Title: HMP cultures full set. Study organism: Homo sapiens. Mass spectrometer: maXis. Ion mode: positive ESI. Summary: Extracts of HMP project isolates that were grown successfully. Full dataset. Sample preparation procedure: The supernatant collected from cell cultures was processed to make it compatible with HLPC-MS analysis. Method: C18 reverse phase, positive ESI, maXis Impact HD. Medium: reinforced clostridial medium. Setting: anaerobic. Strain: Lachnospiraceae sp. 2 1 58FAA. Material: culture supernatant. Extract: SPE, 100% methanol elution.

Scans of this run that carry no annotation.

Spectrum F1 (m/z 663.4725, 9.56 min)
|M/Z|I(rel)|
|---|---|
|327.086|51|
|383.152|52|
|439.215|78|
|440.217|26|
|495.281|100|
|496.283|37|
|551.342|46|
|607.409|85|
|608.409|82|
|663.470|99|

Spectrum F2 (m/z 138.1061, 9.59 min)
|M/Z|I(rel)|
|---|---|
|79.026|30|
|96.081|6|
|98.070|15|
|105.945|6|
|111.067|11|
|111.086|16|
|121.081|10|
|138.105|100|

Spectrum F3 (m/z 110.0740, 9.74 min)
|M/Z|I(rel)|
|---|---|
|79.002|24|
|88.008|40|
|89.004|15|
|93.057|12|
|97.011|22|
|98.001|13|
|110.074|100|

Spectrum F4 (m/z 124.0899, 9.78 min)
|M/Z|I(rel)|
|---|---|
|83.063|4|
|102.956|1|
|105.079|1|
|124.089|100|

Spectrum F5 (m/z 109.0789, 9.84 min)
|M/Z|I(rel)|
|---|---|
|88.006|37|
|97.015|12|
|109.079|100|

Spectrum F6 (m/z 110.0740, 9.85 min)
|M/Z|I(rel)|
|---|---|
|78.001|7|
|78.998|9|
|87.005|10|
|89.004|10|
|100.016|13|
|110.073|100|

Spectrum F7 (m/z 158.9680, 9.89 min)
|M/Z|I(rel)|
|---|---|
|90.981|100|
|100.077|8|
|123.130|18|
|125.976|10|
|132.058|7|
|148.966|7|

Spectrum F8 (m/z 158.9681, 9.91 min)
|M/Z|I(rel)|
|---|---|
|81.072|7|
|90.979|100|
|121.067|7|
|121.094|10|
|130.069|6|
|136.977|8|
|143.078|9|
|158.967|5|

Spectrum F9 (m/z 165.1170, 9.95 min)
|M/Z|I(rel)|
|---|---|
|83.062|10|
|93.069|9|
|119.064|9|
|122.100|11|
|124.090|45|
|125.080|23|
|136.110|10|
|148.090|27|
|149.086|14|
|165.119|100|

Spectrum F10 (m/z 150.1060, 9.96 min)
|M/Z|I(rel)|
|---|---|
|80.951|33|
|95.065|16|
|107.064|12|
|109.077|11|
|110.075|12|
|122.069|10|
|122.100|10|
|124.091|13|
|133.081|9|
|150.108|100|

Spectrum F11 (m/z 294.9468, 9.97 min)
|M/Z|I(rel)|
|---|---|
|90.978|100|
|117.066|9|
|139.149|7|
|158.968|72|
|226.963|10|
|235.248|7|
|252.265|7|
|254.140|9|
|254.293|16|
|254.992|7|

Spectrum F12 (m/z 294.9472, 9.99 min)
|M/Z|I(rel)|
|---|---|
|90.978|100|
|91.038|8|
|150.076|7|
|156.182|8|
|158.968|49|
|226.960|34|
|226.991|11|
|228.942|9|
|235.251|7|
|254.292|21|

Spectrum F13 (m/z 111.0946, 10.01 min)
|M/Z|I(rel)|
|---|---|
|88.003|6|
|97.013|15|
|111.094|100|
